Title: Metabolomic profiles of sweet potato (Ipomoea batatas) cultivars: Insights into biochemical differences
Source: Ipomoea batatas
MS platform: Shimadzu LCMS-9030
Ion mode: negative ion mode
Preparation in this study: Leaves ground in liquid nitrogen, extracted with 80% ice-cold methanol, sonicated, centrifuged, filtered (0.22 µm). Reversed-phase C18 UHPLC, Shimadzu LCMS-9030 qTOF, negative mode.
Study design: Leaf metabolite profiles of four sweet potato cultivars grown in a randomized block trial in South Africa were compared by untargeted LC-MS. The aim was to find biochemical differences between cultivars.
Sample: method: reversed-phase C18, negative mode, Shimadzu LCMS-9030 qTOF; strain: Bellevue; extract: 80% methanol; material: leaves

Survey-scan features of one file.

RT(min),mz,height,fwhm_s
4.11,535.1835,1.2e3,6
4.11,547.2772,1.2e3,5
4.11,765.2109,1.1e3,4
4.11,395.1417,2.1e3,1
4.11,943.2905,1.1e3,3
4.11,532.6929,9.6e2,2
4.11,800.2543,3.0e3,3
4.11,665.2870,2.2e3,2
4.11,287.0962,1.9e3,5
4.11,532.2909,1.8e3,2
4.12,667.3178,1.4e3,7
4.12,413.2191,1.2e3,5
4.12,735.2724,1.1e3,5
4.12,555.1484,1.6e3,6
4.13,515.2333,1.3e3,2
4.13,659.1668,1.2e3,6
4.13,941.1845,2.2e3,3
4.13,925.1526,2.1e3,4
4.13,629.1281,2.0e3,5
4.13,411.0240,1.9e3,5
4.13,819.2564,1.4e3,4
4.13,577.2794,1.4e3,2
4.13,965.2734,1.3e3,4
4.13,490.1671,1.3e3,7
4.13,603.1755,1.2e3,9
4.13,869.3327,1.2e3,5
4.13,829.2608,1.1e3,4
4.13,177.0557,9.5e2,4
4.13,949.1507,2.8e3,4
4.13,829.1297,1.2e3,4
4.13,765.2640,1.0e3,4
4.14,823.5573,2.0e3,4
4.14,642.2543,9.1e2,2
4.14,809.3661,8.9e2,4
4.14,808.2489,8.8e2,3
4.14,930.1745,1.7e3,3
4.14,914.1470,1.3e3,4
4.14,554.1383,1.0e3,8
4.14,975.2260,9.1e2,4
4.14,813.0072,3.5e3,4
4.14,787.2870,2.9e3,3
4.14,642.2518,9.2e2,4
4.14,532.2669,8.8e2,2
4.15,893.1850,2.9e3,3
4.15,396.1289,1.3e3,2
4.15,933.1183,1.2e3,6
4.15,396.4312,9.3e2,3
4.15,396.3358,9.0e2,4
4.15,515.2487,3.1e3,2
4.15,665.2873,2.7e3,8
4.15,373.1876,2.4e3,5
4.16,416.9904,3.8e3,6
4.16,411.1667,2.7e3,6
4.16,915.2636,1.0e3,4
4.16,727.2493,9.2e2,5
4.16,553.1335,1.9e3,6
4.16,419.2296,1.4e3,4
4.16,723.3640,1.1e3,5
4.16,313.0356,1.0e3,5
4.16,641.2496,2.2e3,6
4.16,536.2538,1.3e3,3
4.16,520.1206,1.2e3,5
4.17,945.5983,3.1e3,4
4.17,392.9930,1.9e3,5
4.17,462.9960,1.8e3,7
4.17,835.3431,9.1e2,4
4.17,519.1157,3.1e3,5
4.17,905.1817,1.2e3,3
4.17,724.6861,1.1e3,4
4.17,725.2071,9.3e2,1
4.18,621.1464,1.7e3,5
4.18,493.2102,1.1e3,10
4.18,477.1049,1.1e3,5
4.18,563.1052,1.3e3,4
4.18,724.6333,1.2e3,2
4.18,711.3978,1.0e3,4
4.18,333.1087,9.2e2,5
4.18,596.3090,2.1e3,4
4.18,775.4737,1.8e3,5
4.18,637.2882,1.7e3,9
4.19,515.2360,2.1e3,3
4.19,537.2581,1.3e3,4
4.19,513.2049,1.3e3,2
4.19,791.4925,1.7e3,4
4.19,395.1136,1.7e3,3
4.19,725.3381,1.4e3,1
4.19,531.1150,1.0e3,5
4.19,789.4835,9.7e2,5
4.19,557.1934,9.5e2,3
4.19,921.2488,8.8e2,3
4.20,423.1674,2.5e3,5
4.20,531.2759,1.7e3,2
4.20,740.4948,2.7e3,4
4.20,515.2304,2.5e3,2
4.20,595.2802,2.3e3,8
4.20,291.1262,1.2e3,3
4.21,465.2626,1.6e3,5
4.21,899.2682,1.5e3,5
4.21,424.1698,8.8e2,6
4.21,473.1141,8.7e2,3
